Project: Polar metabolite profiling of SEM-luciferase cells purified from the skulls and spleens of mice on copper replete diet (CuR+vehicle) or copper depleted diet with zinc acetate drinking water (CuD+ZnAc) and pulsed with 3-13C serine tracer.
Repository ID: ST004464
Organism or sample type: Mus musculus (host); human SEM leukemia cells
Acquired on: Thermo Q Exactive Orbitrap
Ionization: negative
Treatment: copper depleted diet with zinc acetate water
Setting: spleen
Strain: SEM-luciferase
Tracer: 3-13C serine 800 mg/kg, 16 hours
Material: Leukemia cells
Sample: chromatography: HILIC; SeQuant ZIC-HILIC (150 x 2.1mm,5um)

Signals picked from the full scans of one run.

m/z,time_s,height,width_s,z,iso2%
425.095,705,1.8e5,27,-,-
294.994,707,2.0e6,19,1,-
372.972,707,9.5e5,21,-,-
390.038,707,8.9e5,24,-,-
319.032,707,3.9e5,15,-,-
126.989,707,3.0e5,14,-,-
351.058,707,2.3e5,8,-,-
533.060,707,2.2e5,10,-,-
259.055,707,2.0e5,63,-,-
240.978,707,2.0e5,8,-,-
180.522,707,1.5e5,12,-,-
265.057,707,1.5e5,6,-,-
199.025,707,1.2e5,12,-,-
231.000,708,4.7e5,15,-,-
303.459,708,4.6e5,15,-,-
494.448,708,3.8e5,9,-,-
407.029,708,3.4e5,12,-,-
396.972,708,3.0e5,12,-,-
347.027,708,2.1e5,21,-,-
202.036,708,1.8e5,10,-,-
362.994,708,1.6e5,21,-,-
277.145,708,1.4e5,6,-,-
113.000,708,1.3e5,12,-,-
257.031,708,1.3e5,6,-,-
323.030,709,6.4e5,16,-,-
111.020,709,6.3e5,23,-,-
526.913,709,5.2e5,15,-,-
562.986,709,4.3e5,12,-,-
362.052,709,3.7e5,15,-,-
190.949,709,1.8e5,7,-,-
191.091,709,1.7e5,12,-,-
102.028,709,1.3e5,6,-,-
78.959,710,9.8e5,14,-,-
392.905,710,8.3e5,13,-,-
273.465,710,6.9e5,13,-,-
318.048,710,4.0e5,30,-,-
269.951,710,2.6e5,12,-,-
564.954,710,2.3e5,9,-,-
431.015,710,1.8e5,22,-,-
252.961,711,7.9e5,13,-,-
493.948,711,6.1e5,9,-,-
290.968,711,5.2e5,12,-,-
547.937,711,3.0e5,16,-,-
294.180,711,2.7e5,23,-,-
237.125,711,2.2e5,27,-,-
171.988,711,1.6e5,10,-,-
363.036,712,1.3e6,12,1,-
207.015,712,1.1e6,13,-,-
181.015,712,6.7e5,14,-,-
233.031,712,3.3e5,20,-,-
124.004,712,2.4e5,13,-,-
550.937,712,1.7e5,9,-,-
456.994,714,2.9e5,9,-,-
453.090,715,7.4e5,93,-,-
474.899,715,7.3e5,27,-,-
703.928,715,3.4e5,10,-,-
300.037,715,3.4e5,24,-,-
371.976,715,2.6e5,17,-,-
153.989,716,1.1e6,31,-,-
277.057,716,7.2e5,16,-,-
124.994,717,1.8e6,17,-,-
139.990,717,3.3e5,27,-,-
138.990,717,2.9e5,10,-,-
198.061,718,1.7e6,14,-,-
359.027,718,1.4e6,20,1,-
197.970,718,9.4e5,20,-,-
161.036,718,4.3e5,29,-,-
107.000,719,7.8e5,9,-,-
106.992,719,5.8e5,9,-,-
98.991,719,5.5e5,15,-,-
154.985,719,5.4e5,17,-,-
360.972,719,3.1e5,19,-,-
109.012,719,2.9e5,13,-,-
112.041,719,2.1e5,15,-,-
151.994,721,3.2e6,21,-,-
107.992,721,2.3e6,17,-,-
154.006,721,1.3e6,15,-,-
604.072,721,1.0e6,10,-,-
321.047,721,6.5e5,22,-,-
123.995,721,6.2e5,15,-,-
164.018,721,5.3e5,19,-,-
135.987,722,3.0e6,21,1,-
98.490,722,2.7e6,19,-,-
108.004,722,2.6e6,20,-,-
154.997,722,2.5e6,19,-,-
219.969,722,2.2e6,17,-,-
80.965,722,1.7e6,126,-,-
460.902,722,1.6e6,30,-,-
247.010,722,1.2e6,14,-,-
126.986,722,1.1e6,21,-,-
421.064,722,1.1e6,17,-,-
193.008,722,5.8e5,19,-,-
162.994,722,5.6e5,12,-,-
201.041,722,4.8e5,15,-,-
105.022,722,2.8e5,12,-,-
169.992,723,3.4e6,49,1,-
264.953,723,3.0e6,38,-,-
125.007,723,2.5e6,20,-,-
418.964,723,9.9e5,7,-,-
98.967,723,6.7e5,32,-,-
